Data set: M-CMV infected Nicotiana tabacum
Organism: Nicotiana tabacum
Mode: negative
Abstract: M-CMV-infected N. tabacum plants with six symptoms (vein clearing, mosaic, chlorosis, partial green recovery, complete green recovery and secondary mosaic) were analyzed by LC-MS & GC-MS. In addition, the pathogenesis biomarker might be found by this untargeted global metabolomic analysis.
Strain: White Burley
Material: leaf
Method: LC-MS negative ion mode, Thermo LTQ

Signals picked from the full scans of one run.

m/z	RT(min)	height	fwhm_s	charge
329.5	4.79	2.4e3	1	-
330.6	4.79	1.2e3	3	-
289.2	4.79	1.0e3	14	-
328.4	4.80	1.9e3	2	-
709.6	4.80	1.3e3	2	1
482.4	4.80	9.9e2	5	-
596.3	4.80	9.8e2	4	-
518.6	4.80	9.6e2	4	-
659.2	4.80	9.5e2	6	-
598.8	4.80	9.4e2	6	-
643.6	4.80	7.7e2	7	-
597.4	4.80	7.5e2	7	-
423.3	4.80	5.1e3	2	-
673.4	4.80	1.8e3	3	1
561.5	4.80	1.6e3	3	1
526.8	4.80	1.2e3	2	-
579.4	4.80	1.1e3	2	-
632.4	4.80	1.1e3	4	-
374.2	4.80	7.7e2	7	-
627.5	4.80	7.0e2	4	-
483.1	4.81	2.3e3	2	-
672.6	4.81	1.3e3	8	-
525.4	4.81	9.4e2	4	-
407.0	4.81	8.3e2	5	-
301.2	4.81	8.3e2	8	-
565.7	4.81	8.2e2	7	-
595.6	4.81	7.4e2	9	-
711.2	4.81	7.4e2	4	-
613.1	4.81	7.3e2	5	-
111.1	4.82	1.9e3	4	-
535.3	4.82	7.5e2	2	-
606.9	4.82	7.0e2	4	-
517.3	4.83	1.7e3	5	-
669.6	4.83	1.5e3	5	-
370.7	4.83	1.5e3	3	-
539.3	4.83	1.1e3	5	-
518.3	4.83	9.7e2	1	-
298.2	4.83	7.8e2	9	-
508.3	4.83	7.1e2	6	-
364.4	4.83	7.1e2	6	-
